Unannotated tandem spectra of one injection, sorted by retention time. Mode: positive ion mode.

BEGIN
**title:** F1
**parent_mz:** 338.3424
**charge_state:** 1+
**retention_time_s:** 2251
|peak_mz|RelativeIntensity|
|---:|---:|
|321.3071|999|
|303.2801|407|
|320.2672|319|
|293.1990|208|
|226.2481|96|
|278.2320|68|
|240.2172|65|
|282.2362|61|
|281.0732|60|
|302.0583|58|
|275.2440|53|
|279.3355|51|
|123.0792|47|
|163.1241|47|
|294.0927|44|
|209.1852|44|
|212.1801|43|
|265.2059|40|
|233.1604|37|
|251.1876|36|
|205.1747|35|
|223.2653|34|
|100.0663|34|
|296.3283|32|
|175.0515|31|
|304.2547|30|
|264.1537|29|
|160.1046|27|
END

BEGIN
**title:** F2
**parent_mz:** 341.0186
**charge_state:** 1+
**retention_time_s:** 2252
|peak_mz|RelativeIntensity|
|---:|---:|
|323.2713|999|
|281.2048|754|
|325.0099|610|
|285.2350|581|
|326.0597|559|
|267.2617|325|
|322.3415|325|
|299.2377|291|
|268.3107|198|
|305.2595|191|
|283.0732|186|
|284.3464|155|
|296.3282|152|
|281.8489|149|
|193.1552|147|
|209.2034|115|
|313.2657|107|
|297.3128|98|
|263.2332|90|
|111.1219|89|
|199.1673|88|
|109.1282|79|
|324.2026|77|
|253.2349|76|
|235.1396|69|
|298.1796|69|
|265.2213|67|
|287.2187|65|
END

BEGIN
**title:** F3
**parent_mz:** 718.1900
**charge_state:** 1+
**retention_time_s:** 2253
|peak_mz|RelativeIntensity|
|---:|---:|
|655.0414|999|
|639.1492|113|
|507.1442|108|
|699.7896|66|
|700.5284|62|
|184.0297|48|
|506.0405|44|
|581.0793|44|
|505.1615|43|
|373.0586|37|
|359.0160|36|
|655.8413|35|
|357.0657|35|
|577.5250|27|
|672.4750|24|
|371.1500|23|
|620.6690|21|
|372.1227|21|
END

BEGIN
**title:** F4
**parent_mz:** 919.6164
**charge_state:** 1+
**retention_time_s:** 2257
|peak_mz|RelativeIntensity|
|---:|---:|
|832.6536|999|
|901.9105|807|
|831.5062|447|
|592.3859|238|
|910.5593|234|
|861.5874|225|
|618.2084|220|
|734.7775|217|
|531.5910|213|
|856.5251|213|
|615.3429|200|
|219.1157|200|
|479.5239|192|
|757.7000|178|
|733.9364|176|
|484.9287|175|
|676.5280|173|
|548.3994|167|
|657.5081|163|
|621.6445|158|
|712.7689|158|
|459.3652|157|
|862.6180|157|
|641.2886|152|
|859.7747|148|
|311.0587|147|
|552.6760|143|
|789.7621|138|
END

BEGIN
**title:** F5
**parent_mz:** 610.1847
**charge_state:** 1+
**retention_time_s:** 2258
|peak_mz|RelativeIntensity|
|---:|---:|
|355.0703|999|
|285.0100|313|
|221.0845|270|
|299.0623|200|
|281.0518|159|
|149.0450|158|
|400.9851|106|
|239.0952|103|
|415.0370|96|
|418.9962|76|
|344.9779|56|
|266.9996|40|
|167.0555|34|
|225.0424|27|
END

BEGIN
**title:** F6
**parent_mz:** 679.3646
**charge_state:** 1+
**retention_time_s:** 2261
|peak_mz|RelativeIntensity|
|---:|---:|
|661.5354|999|
|662.4668|837|
|621.4658|506|
|634.7563|309|
|546.6097|247|
|619.4213|208|
|591.5702|159|
|592.2573|158|
|620.5836|133|
|616.6749|122|
|602.4421|109|
|643.6620|107|
|494.6607|98|
|184.0141|96|
|605.6133|96|
|593.6937|95|
|522.3702|93|
|515.1460|86|
|635.8947|86|
|457.4162|84|
|183.1602|82|
|533.2840|82|
|603.1772|81|
|631.7080|80|
|450.3971|79|
|637.5958|76|
|357.3394|73|
|547.4319|72|
END

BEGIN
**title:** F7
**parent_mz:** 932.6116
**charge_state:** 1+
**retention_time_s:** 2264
|peak_mz|RelativeIntensity|
|---:|---:|
|914.4875|999|
|845.7216|553|
|648.4075|387|
|672.5643|303|
|915.4937|302|
|870.6464|258|
|847.5684|256|
|539.2822|217|
|813.4946|214|
|765.6836|205|
|701.0708|195|
|469.2615|195|
|628.2866|188|
|900.4564|166|
|789.5359|166|
|874.2994|166|
|633.4790|161|
|291.8115|157|
|815.6324|153|
|590.1151|148|
|335.9610|147|
|376.3463|146|
|591.7335|146|
|872.3912|141|
|831.6427|140|
|509.3432|132|
|917.2155|125|
|764.5291|123|
END

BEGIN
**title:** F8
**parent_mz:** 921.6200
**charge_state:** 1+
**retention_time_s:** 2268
|peak_mz|RelativeIntensity|
|---:|---:|
|903.6925|999|
|863.4709|434|
|834.4814|314|
|904.6381|281|
|861.6617|280|
|772.6697|278|
|736.7189|221|
|517.3497|210|
|783.7499|192|
|586.2728|182|
|703.5273|171|
|876.9694|150|
|631.4590|147|
|309.1846|147|
|615.2240|147|
|849.4916|145|
|835.7665|140|
|781.8549|129|
|285.2563|124|
|913.2473|123|
|545.5249|123|
|859.6523|122|
|679.7734|121|
|894.1390|119|
|575.6260|117|
|807.7186|116|
|594.3286|115|
|659.5469|115|
END

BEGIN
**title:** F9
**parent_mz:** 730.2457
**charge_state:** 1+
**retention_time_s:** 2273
|peak_mz|RelativeIntensity|
|---:|---:|
|429.0474|999|
|445.0755|957|
|371.0527|735|
|667.1847|699|
|355.0531|445|
|222.9519|227|
|297.0646|152|
|666.5304|145|
|519.1776|140|
|281.0139|138|
|712.3616|129|
|341.0833|92|
|184.0298|86|
|670.4382|82|
|651.1234|82|
|266.9883|62|
|503.1965|58|
|653.2207|43|
|713.5369|43|
|577.1960|39|
|671.5254|37|
|589.4713|34|
|631.7090|33|
|446.0184|31|
|463.0558|30|
|389.0182|30|
|565.1860|29|
|505.1350|27|
END

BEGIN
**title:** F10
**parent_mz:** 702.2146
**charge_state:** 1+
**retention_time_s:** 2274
|peak_mz|RelativeIntensity|
|---:|---:|
|684.4680|999|
|685.6011|922|
|667.1962|802|
|445.1477|761|
|429.1019|616|
|223.0930|512|
|371.1621|409|
|657.5240|346|
|517.3974|300|
|507.1473|283|
|296.9895|263|
|355.2280|262|
|185.1042|240|
|639.4036|229|
|644.6283|225|
|364.3495|214|
|617.0671|194|
|642.6281|182|
|390.4017|172|
|584.3214|170|
|651.3034|170|
|540.5386|163|
|375.2852|157|
|221.0959|156|
|463.1359|155|
|597.6140|150|
|579.3870|147|
|623.5208|137|
END

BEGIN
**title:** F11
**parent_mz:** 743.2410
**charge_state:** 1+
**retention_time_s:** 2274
|peak_mz|RelativeIntensity|
|---:|---:|
|219.1748|999|
|433.2329|815|
|220.1778|570|
|260.1648|244|
|306.1089|216|
|311.2576|159|
|220.0976|141|
|347.1805|139|
|346.1750|133|
|431.2183|130|
|307.1099|116|
|261.1665|115|
|263.1047|89|
|313.2734|88|
|120.9663|74|
|602.4972|70|
|184.0723|70|
|504.9908|68|
|668.6486|68|
|242.0252|57|
|334.9886|56|
|162.0663|55|
|395.7061|54|
|561.3569|54|
|303.1631|53|
|274.0215|52|
|551.2358|44|
END

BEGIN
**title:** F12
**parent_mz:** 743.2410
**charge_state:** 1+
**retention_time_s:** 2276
|peak_mz|RelativeIntensity|
|---:|---:|
|525.2709|999|
|433.2392|842|
|524.3457|647|
|725.5149|480|
|306.1115|300|
|602.6564|291|
|431.2142|260|
|683.5126|232|
|645.6036|215|
|220.0580|185|
|260.0932|182|
|459.1812|128|
|661.3198|122|
|684.6360|120|
|221.1297|114|
|565.4744|110|
|644.5088|96|
|346.1737|69|
|594.1595|68|
|687.6138|67|
|629.3347|59|
|523.4584|55|
|726.2081|54|
|679.9819|54|
|724.7068|53|
|261.2313|53|
|613.7650|50|
|669.4667|49|
END

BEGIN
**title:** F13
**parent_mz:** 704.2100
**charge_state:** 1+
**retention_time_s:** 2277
|peak_mz|RelativeIntensity|
|---:|---:|
|184.0447|999|
|686.5901|977|
|447.0754|403|
|519.4712|396|
|685.4219|394|
|687.6840|265|
|445.4485|251|
|669.2630|238|
|659.6560|236|
|641.5251|223|
|371.1591|193|
|586.5808|190|
|668.5632|181|
|431.0881|179|
|574.4366|160|
|644.6362|120|
|450.2249|113|
|667.8825|110|
|646.2211|104|
|270.1821|100|
|222.9590|98|
|558.5652|97|
|523.3777|80|
|508.9553|72|
|372.1009|70|
|440.1664|70|
|287.1187|69|
|333.3249|69|
END

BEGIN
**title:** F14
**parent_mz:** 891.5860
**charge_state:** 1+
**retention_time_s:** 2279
|peak_mz|RelativeIntensity|
|---:|---:|
|647.6887|999|
|706.7103|579|
|873.5828|305|
|804.4406|265|
|805.6062|152|
|607.6968|118|
|591.4721|114|
|815.6732|113|
|646.5103|112|
|771.5723|111|
|831.7163|99|
|874.2920|96|
|772.4586|92|
|754.5028|88|
|731.5437|84|
|684.5624|84|
|606.2245|82|
|608.3434|81|
|697.4113|80|
|844.1241|76|
|860.8630|76|
|553.2043|74|
|856.8450|73|
|806.7910|70|
|845.9708|70|
|758.5043|68|
|854.0468|63|
|855.4913|62|
END

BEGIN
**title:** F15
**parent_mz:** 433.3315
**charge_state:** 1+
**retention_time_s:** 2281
|peak_mz|RelativeIntensity|
|---:|---:|
|275.0521|999|
|141.0462|907|
|127.0295|827|
|289.1311|824|
|293.1192|702|
|85.1046|491|
|307.1493|465|
|99.1062|196|
|320.8722|106|
|148.9202|93|
|322.9272|78|
|166.9784|35|
|416.2694|24|
|261.0985|24|
|415.1813|22|
END

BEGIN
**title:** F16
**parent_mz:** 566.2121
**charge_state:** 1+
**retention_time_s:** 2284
|peak_mz|RelativeIntensity|
|---:|---:|
|521.3089|999|
|503.4214|720|
|548.6060|710|
|429.1177|574|
|371.1744|549|
|547.8066|470|
|530.4781|447|
|461.3088|355|
|510.1330|256|
|372.2140|238|
|508.4210|230|
|531.4382|185|
|447.1336|185|
|478.1865|167|
|376.3337|161|
|336.1553|155|
|460.3690|154|
|392.2274|146|
|462.8598|137|
|468.4467|137|
|445.1451|134|
|485.4647|129|
|477.1923|125|
|451.4120|107|
|550.1429|105|
|505.4111|105|
|509.4715|104|
|524.5989|101|
END

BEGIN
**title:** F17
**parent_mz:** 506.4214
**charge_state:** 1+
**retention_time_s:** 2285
|peak_mz|RelativeIntensity|
|---:|---:|
|461.2357|999|
|488.3890|462|
|155.0656|198|
|490.2057|196|
|489.4261|173|
|443.2766|92|
|282.0432|82|
|445.8029|69|
|462.0970|63|
|425.3356|60|
|284.0468|58|
|446.4087|55|
|448.3869|54|
|281.0890|53|
|497.4788|50|
|419.0807|47|
|141.1003|46|
|418.0148|45|
|401.9024|42|
|449.2124|42|
|282.9972|41|
|423.9763|40|
|193.0446|39|
|471.2299|38|
|137.0373|38|
|463.0757|37|
|491.0964|36|
|429.8907|35|
END

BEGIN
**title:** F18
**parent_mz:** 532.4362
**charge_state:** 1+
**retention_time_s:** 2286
|peak_mz|RelativeIntensity|
|---:|---:|
|487.2935|999|
|433.3481|818|
|514.3797|750|
|515.4205|673|
|431.3191|420|
|469.1383|298|
|451.1783|167|
|472.4648|154|
|216.9209|110|
|458.3507|107|
|474.2498|96|
|488.4790|86|
|403.2584|75|
|357.2336|72|
|189.2227|70|
|275.0840|66|
|427.2420|64|
|177.0372|62|
|123.0350|58|
|460.4712|57|
|345.3529|55|
|397.4041|53|
|497.3323|52|
|447.0787|51|
|268.1478|50|
|193.0860|50|
|229.1991|49|
|435.2995|48|
END

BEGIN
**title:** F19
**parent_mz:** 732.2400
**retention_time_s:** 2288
|peak_mz|RelativeIntensity|
|---:|---:|
|183.9742|999|
|669.0310|228|
|431.0881|186|
|447.0529|144|
|429.1473|106|
|373.0861|100|
|481.3236|89|
|445.0975|81|
|430.0925|75|
|371.0536|72|
|357.0732|71|
|482.3316|66|
|714.6370|63|
|372.1208|53|
|446.1055|53|
|356.0080|49|
|715.6196|42|
|355.0352|41|
|713.6152|36|
|547.3544|32|
|591.5576|31|
|281.0344|29|
|521.0841|28|
|653.1505|26|
|476.3267|25|
|299.1675|24|
|670.2788|23|
|478.3047|22|
END

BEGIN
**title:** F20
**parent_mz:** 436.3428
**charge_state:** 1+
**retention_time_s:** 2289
|peak_mz|RelativeIntensity|
|---:|---:|
|100.1123|999|
|98.9843|491|
|149.0236|298|
|324.2314|89|
|251.0458|65|
|349.3500|46|
|243.0648|46|
|123.1182|44|
|387.7136|44|
|179.9003|43|
|217.9949|43|
|147.9302|41|
|140.1151|40|
|203.0939|39|
END

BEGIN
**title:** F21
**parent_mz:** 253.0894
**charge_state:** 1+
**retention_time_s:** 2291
|peak_mz|RelativeIntensity|
|---:|---:|
|210.9447|999|
|235.1354|991|
|194.9845|803|
|59.0182|512|
|217.1842|274|
|193.0303|226|
|197.1108|145|
|207.0796|133|
|177.0820|102|
|168.9696|101|
|179.1473|72|
|147.1880|65|
|153.1171|41|
|236.1382|39|
|225.1943|38|
|137.0794|37|
|175.0380|31|
|123.1059|29|
|151.1337|26|
|121.1595|26|
|107.0375|25|
|141.0865|23|
|196.0825|23|
|124.9711|21|
|167.0857|20|
END

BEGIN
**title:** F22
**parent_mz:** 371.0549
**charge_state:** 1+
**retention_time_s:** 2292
|peak_mz|RelativeIntensity|
|---:|---:|
|355.0462|999|
|328.9817|745|
|259.1388|395|
|353.0640|195|
|194.9784|157|
|241.1901|107|
|128.9584|102|
|294.9721|95|
|147.0162|82|
|310.9963|72|
|354.2281|34|
|329.8478|30|
|328.2881|28|
|313.1028|27|
|325.2516|25|
|352.3558|24|
|268.9638|23|
|237.0851|22|
|362.6714|21|
|326.2273|21|
|314.1768|21|
END

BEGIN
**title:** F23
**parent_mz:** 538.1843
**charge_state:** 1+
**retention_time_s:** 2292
|peak_mz|RelativeIntensity|
|---:|---:|
|149.0450|999|
|301.0594|871|
|299.0622|739|
|283.0488|559|
|281.0515|548|
|346.9741|426|
|300.0624|361|
|417.0344|304|
|151.0417|269|
|282.0519|244|
|167.0558|210|
|344.9765|162|
|343.0148|143|
|361.0272|142|
|345.9771|133|
|223.0637|115|
|150.0438|111|
|221.0844|97|
|328.9632|82|
|225.0437|79|
|419.8473|64|
|100.1124|60|
|359.0305|54|
|169.0528|53|
|239.0943|50|
|147.0664|45|
|227.0412|41|
|357.0687|39|
END

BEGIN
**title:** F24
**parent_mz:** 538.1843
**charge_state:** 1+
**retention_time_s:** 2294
|peak_mz|RelativeIntensity|
|---:|---:|
|521.1415|999|
|505.0775|394|
|520.4342|154|
|282.9878|107|
|429.0873|107|
|355.0447|81|
|281.0266|80|
|371.0833|52|
|493.4128|49|
|282.0447|40|
|431.0509|32|
|475.4633|27|
|478.3872|21|
END

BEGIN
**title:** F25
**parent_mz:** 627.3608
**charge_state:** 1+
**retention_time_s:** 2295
|peak_mz|RelativeIntensity|
|---:|---:|
|341.2268|999|
|195.0129|157|
|609.5743|101|
|582.5811|87|
|269.1991|59|
|395.3107|57|
|564.4872|55|
|203.1611|52|
|567.3558|48|
|569.2088|47|
|608.8817|47|
|325.2625|41|
|585.1607|39|
|563.7843|38|
|484.5145|38|
|359.3681|36|
|553.4672|31|
|433.1720|29|
|524.4652|29|
|343.2893|29|
|479.4139|26|
|451.2989|24|
|529.4351|24|
|522.7247|24|
|597.3698|24|
|339.2734|22|
|515.5496|21|
|272.1478|20|
END

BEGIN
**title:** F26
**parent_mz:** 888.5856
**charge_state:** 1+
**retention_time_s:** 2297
|peak_mz|RelativeIntensity|
|---:|---:|
|703.5950|999|
|801.5873|933|
|455.3837|539|
|800.4790|512|
|456.2974|509|
|870.8149|430|
|856.5752|247|
|857.7712|216|
|829.6454|207|
|802.8477|169|
|828.5466|152|
|852.5850|135|
|825.6437|132|
|747.6329|117|
|814.5138|110|
|770.5414|103|
|704.6311|102|
|605.4222|99|
|504.2841|82|
|843.6760|79|
|624.5890|78|
|728.6033|77|
|583.5068|77|
|591.4517|77|
|623.5813|75|
|785.4410|75|
|651.8473|73|
|601.5680|73|
END

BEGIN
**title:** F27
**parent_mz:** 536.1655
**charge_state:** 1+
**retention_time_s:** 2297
|peak_mz|RelativeIntensity|
|---:|---:|
|299.0624|999|
|281.0518|729|
|149.0452|605|
|415.0374|378|
|344.9771|269|
|359.0294|151|
|221.0846|118|
|167.0556|117|
|341.0187|107|
|223.0638|84|
|326.9666|69|
|239.0956|59|
|225.0433|47|
|147.0659|38|
|355.0696|23|
END

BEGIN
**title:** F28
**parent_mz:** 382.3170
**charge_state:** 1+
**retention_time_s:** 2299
|peak_mz|RelativeIntensity|
|---:|---:|
|103.0756|999|
|382.3225|148|
|364.2080|47|
|214.8240|43|
|161.9544|41|
|135.0366|41|
|276.7367|40|
|374.1891|39|
|233.2198|38|
|120.8483|35|
END

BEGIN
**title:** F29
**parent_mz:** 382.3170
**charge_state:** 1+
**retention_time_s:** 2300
|peak_mz|RelativeIntensity|
|---:|---:|
|103.0280|999|
|175.0078|509|
|337.2024|365|
|364.2012|272|
|365.2879|94|
|347.1845|48|
|322.2768|43|
|210.0669|34|
|295.1686|34|
|350.3350|29|
|346.2663|28|
|256.2185|25|
|338.9893|25|
|222.1457|21|
END

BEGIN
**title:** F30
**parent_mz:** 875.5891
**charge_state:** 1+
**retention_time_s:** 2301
|peak_mz|RelativeIntensity|
|---:|---:|
|690.7039|999|
|789.4646|412|
|857.3644|296|
|788.6599|214|
|689.8510|201|
|830.4629|168|
|844.7476|146|
|815.6147|136|
|858.6284|124|
|790.4840|116|
|604.4696|101|
|787.5673|93|
|602.5438|86|
|578.6115|84|
|687.4932|75|
|770.5719|75|
|774.3344|73|
|840.7118|72|
|362.1488|70|
|843.6427|70|
|524.4434|69|
|577.6013|69|
|841.6265|68|
|576.6969|65|
|834.0148|64|
|745.5502|62|
|219.1380|62|
|798.3757|62|
END

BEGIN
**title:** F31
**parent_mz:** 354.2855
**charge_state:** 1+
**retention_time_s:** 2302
|peak_mz|RelativeIntensity|
|---:|---:|
|103.0352|999|
|175.0603|792|
|337.1930|344|
|336.3534|120|
|266.9127|112|
|309.2177|24|
END

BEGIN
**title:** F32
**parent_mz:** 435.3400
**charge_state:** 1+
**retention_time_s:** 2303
|peak_mz|RelativeIntensity|
|---:|---:|
|98.9844|999|
|210.9502|182|
|149.0233|148|
|150.0269|118|
|208.9527|84|
|212.9464|60|
|151.0279|55|
|109.1014|45|
|123.1182|36|
|211.9095|28|
|190.8665|27|
|111.1174|27|
|225.9483|26|
|346.4290|24|
|165.8891|23|
|171.0991|22|
|156.9318|22|
END

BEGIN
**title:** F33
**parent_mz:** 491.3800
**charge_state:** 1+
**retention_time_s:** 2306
|peak_mz|RelativeIntensity|
|---:|---:|
|446.4188|999|
|473.3192|814|
|403.1448|680|
|431.1914|187|
|433.4167|180|
|445.4439|139|
|475.1115|119|
|447.3271|103|
|455.4476|93|
|401.1113|93|
|417.4078|81|
|407.2263|78|
|428.3100|63|
|219.1441|61|
|432.1638|59|
|385.1017|56|
|409.2669|51|
|474.1464|51|
|415.1436|50|
|435.3570|50|
|349.3531|49|
|402.0050|48|
|404.1557|46|
|449.2362|45|
|448.2065|44|
|330.3782|41|
|429.3126|40|
|450.0601|40|
END

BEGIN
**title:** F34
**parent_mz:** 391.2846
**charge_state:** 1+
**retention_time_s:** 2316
|peak_mz|RelativeIntensity|
|---:|---:|
|148.9710|999|
|279.1105|922|
|113.0908|309|
|261.0950|199|
|166.9549|160|
|373.3327|74|
|279.8922|27|
END

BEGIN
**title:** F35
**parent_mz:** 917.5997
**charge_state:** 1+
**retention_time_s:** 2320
|peak_mz|RelativeIntensity|
|---:|---:|
|770.5420|999|
|524.2438|660|
|899.5112|633|
|830.6412|597|
|592.3816|579|
|857.6453|542|
|900.5758|536|
|831.5492|403|
|648.2882|401|
|882.7201|378|
|843.5360|375|
|872.4888|341|
|612.6177|337|
|854.7533|334|
|732.6219|269|
|835.5786|262|
|631.6323|261|
|832.6036|258|
|552.3646|251|
|771.7225|248|
|816.8667|233|
|468.3867|230|
|630.0464|230|
|731.6066|229|
|673.4856|222|
|901.3997|220|
|743.2527|198|
|873.8196|197|
END

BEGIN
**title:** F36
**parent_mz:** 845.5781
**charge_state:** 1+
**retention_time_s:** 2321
|peak_mz|RelativeIntensity|
|---:|---:|
|219.1742|999|
|184.0733|239|
|346.1770|126|
|217.1579|125|
|222.0120|97|
|746.0283|48|
|260.1645|46|
|787.4847|42|
|624.8484|42|
|634.0182|40|
|481.1139|39|
|479.5220|38|
|625.8239|38|
|531.0217|36|
|524.6769|35|
|158.1631|35|
|334.9906|35|
|665.0213|32|
END

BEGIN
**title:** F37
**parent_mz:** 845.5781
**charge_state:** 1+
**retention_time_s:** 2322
|peak_mz|RelativeIntensity|
|---:|---:|
|564.3308|999|
|632.3335|703|
|219.0840|339|
|660.6771|232|
|346.1309|205|
|688.3700|146|
|217.0629|129|
|576.3564|106|
|827.4908|77|
|744.4839|62|
|782.5543|48|
|507.2546|40|
|203.0792|36|
|687.7092|32|
|506.2984|27|
|563.1140|26|
|508.3203|24|
END

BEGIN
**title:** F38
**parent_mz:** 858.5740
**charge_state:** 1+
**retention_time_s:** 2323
|peak_mz|RelativeIntensity|
|---:|---:|
|207.9982|999|
|771.4890|770|
|673.5173|402|
|651.5333|228|
|120.9665|179|
|184.0740|114|
|487.2190|84|
|110.0211|44|
|246.1524|28|
|696.9036|26|
|465.2399|26|
|416.8820|26|
|817.3007|24|
|451.4770|23|
|101.8675|23|
|359.3162|22|
|270.2721|22|
|341.3044|22|
|101.1363|22|
|606.1132|21|
|154.1525|21|
END

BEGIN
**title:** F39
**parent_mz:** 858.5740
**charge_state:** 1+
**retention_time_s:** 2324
|peak_mz|RelativeIntensity|
|---:|---:|
|771.6187|999|
|673.6283|971|
|651.6310|116|
|840.6802|73|
|772.7445|63|
|760.5913|61|
|207.9553|53|
|739.5245|40|
|770.6273|24|
|798.7711|23|
|841.6211|23|
|591.8463|22|
END

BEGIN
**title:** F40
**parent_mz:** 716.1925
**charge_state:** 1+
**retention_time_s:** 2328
|peak_mz|RelativeIntensity|
|---:|---:|
|653.0840|999|
|505.0423|176|
|637.0748|113|
|579.0936|80|
|371.1152|50|
|671.2585|38|
|489.0462|31|
|357.1288|28|
END

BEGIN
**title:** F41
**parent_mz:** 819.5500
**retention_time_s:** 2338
|peak_mz|RelativeIntensity|
|---:|---:|
|634.6432|999|
|801.5360|227|
|481.2915|210|
|633.5793|144|
|654.1528|130|
|459.2982|111|
|761.5096|87|
|802.5204|83|
|578.3391|73|
|339.2918|66|
|340.3239|64|
|756.6820|63|
|602.4594|55|
|690.5222|52|
|638.0413|52|
|338.2989|50|
|760.6801|44|
|337.2741|43|
|433.3082|42|
|733.6033|41|
|220.9103|38|
|564.3320|37|
|384.2334|36|
|483.3569|36|
|689.9009|32|
|219.1316|30|
|783.5175|29|
|625.7142|28|
END

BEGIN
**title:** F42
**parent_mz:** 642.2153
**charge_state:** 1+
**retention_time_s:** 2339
|peak_mz|RelativeIntensity|
|---:|---:|
|355.0707|999|
|237.0797|440|
|285.0102|256|
|299.0624|207|
|359.0292|181|
|281.0518|163|
|223.0638|137|
|341.0187|116|
|371.1023|60|
|149.0451|60|
|429.0905|60|
|225.0430|44|
|266.9995|41|
|221.0848|39|
|297.0832|26|
|415.0392|23|
END

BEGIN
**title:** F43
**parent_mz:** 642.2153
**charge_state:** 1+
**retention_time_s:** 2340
|peak_mz|RelativeIntensity|
|---:|---:|
|593.1367|999|
|371.1070|573|
|355.0980|400|
|445.1054|290|
|607.2023|147|
|223.0302|135|
|577.1776|50|
|207.0280|36|
|429.0721|22|
END

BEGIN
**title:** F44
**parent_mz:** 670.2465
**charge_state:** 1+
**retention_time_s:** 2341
|peak_mz|RelativeIntensity|
|---:|---:|
|355.0704|999|
|285.0105|244|
|237.0798|202|
|359.0293|151|
|281.0504|145|
|299.0624|128|
|341.0164|110|
|223.0641|92|
|149.0448|81|
|221.0837|65|
|371.1048|65|
|415.0380|46|
|219.1811|44|
|632.2990|41|
|265.1150|41|
|186.0059|40|
|167.0553|38|
|470.8576|36|
|116.8798|36|
|200.8975|35|
|212.2067|35|
|641.8040|35|
|100.1127|32|
|93.9941|30|
END

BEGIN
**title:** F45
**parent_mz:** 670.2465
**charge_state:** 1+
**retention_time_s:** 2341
|peak_mz|RelativeIntensity|
|---:|---:|
|355.0274|999|
|593.0922|941|
|371.0683|814|
|445.0631|448|
|607.1517|183|
|222.9715|150|
|577.0234|109|
|429.1105|68|
|206.9521|51|
|281.0253|27|
|297.0395|25|
|591.5258|24|
END

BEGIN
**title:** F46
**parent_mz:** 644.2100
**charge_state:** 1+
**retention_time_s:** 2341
|peak_mz|RelativeIntensity|
|---:|---:|
|357.0683|999|
|355.0701|611|
|237.0793|486|
|356.0712|365|
|285.0098|261|
|239.0764|208|
|223.0636|194|
|299.0614|180|
|287.0068|180|
|361.0266|172|
|281.0509|148|
|238.0796|138|
|359.0279|138|
|301.0598|134|
|286.0103|102|
|343.0146|96|
|225.0550|92|
|300.0631|88|
|283.0484|83|
|149.0450|76|
|431.0887|74|
|341.0179|71|
|360.0287|63|
|373.1031|56|
|342.0183|53|
|221.0844|41|
|282.0537|39|
|402.9841|33|
END

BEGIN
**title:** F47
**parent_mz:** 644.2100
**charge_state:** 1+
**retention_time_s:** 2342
|peak_mz|RelativeIntensity|
|---:|---:|
|595.0898|999|
|373.0930|273|
|357.0875|200|
|447.1363|191|
|371.1246|151|
|609.2214|137|
|372.1158|116|
|355.0858|115|
|223.0498|82|
|356.0894|71|
|445.1404|62|
|579.1492|54|
|446.1516|47|
|225.0542|38|
|595.8181|26|
|224.0186|25|
|207.0162|22|
END

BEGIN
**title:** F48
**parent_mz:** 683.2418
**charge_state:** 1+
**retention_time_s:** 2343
|peak_mz|RelativeIntensity|
|---:|---:|
|638.4525|999|
|664.7233|412|
|637.5015|299|
|665.6017|276|
|623.4909|206|
|585.5731|204|
|498.4261|198|
|620.5349|190|
|283.2350|187|
|630.5394|163|
|625.5469|159|
|601.5584|155|
|589.4169|118|
|551.5199|110|
|396.4646|110|
|552.5473|108|
|666.5713|105|
|581.3134|101|
|489.1571|100|
|578.0038|93|
|421.1544|89|
|531.5222|88|
|364.4183|84|
|477.3683|83|
|540.3752|77|
|667.4333|76|
|401.1627|73|
|555.2563|71|
END

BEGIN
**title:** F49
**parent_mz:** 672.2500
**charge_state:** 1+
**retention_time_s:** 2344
|peak_mz|RelativeIntensity|
|---:|---:|
|595.1460|999|
|357.0572|625|
|373.0886|526|
|355.0667|384|
|447.0928|318|
|371.0789|289|
|356.0629|257|
|609.1926|231|
|372.0961|207|
|579.0042|131|
|594.2792|118|
|223.0019|105|
|445.1390|95|
|446.1389|94|
|225.0056|60|
|431.0760|50|
|593.2189|37|
|206.9780|35|
|224.0456|33|
|608.2796|29|
|281.0543|23|
|208.9576|20|
END

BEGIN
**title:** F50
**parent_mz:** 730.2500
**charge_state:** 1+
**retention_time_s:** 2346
|peak_mz|RelativeIntensity|
|---:|---:|
|429.0406|999|
|445.1050|981|
|667.1016|800|
|371.0140|610|
|355.0644|371|
|297.1077|206|
|184.0555|148|
|653.0856|148|
|281.0589|139|
|222.9465|131|
|519.2805|108|
|712.6315|106|
|666.1173|90|
|670.1334|84|
|670.9078|67|
|651.0726|67|
|711.6851|66|
|713.6111|62|
|589.9092|60|
|206.9819|58|
|266.9963|56|
|504.9829|55|
|431.1313|52|
|632.5020|44|
|430.0038|43|
|340.9638|40|
|314.9307|34|
|392.3282|33|
END

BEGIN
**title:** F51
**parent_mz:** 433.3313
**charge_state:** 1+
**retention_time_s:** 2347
|peak_mz|RelativeIntensity|
|---:|---:|
|289.0441|999|
|275.0453|925|
|141.0376|642|
|127.0445|520|
|85.1221|327|
|307.1048|215|
|293.0959|199|
|99.1258|137|
|148.9321|69|
|320.9083|34|
|322.8793|22|
END

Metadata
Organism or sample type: Mus musculus
Mass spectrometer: LTQ Orbitrap Velos
Time: 2 days
Method: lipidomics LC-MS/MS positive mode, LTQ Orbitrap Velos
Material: lung
Treatment: mock infection (PBS)
Data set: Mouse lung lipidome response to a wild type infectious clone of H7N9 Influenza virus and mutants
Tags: omics, lipidomics, H7N9
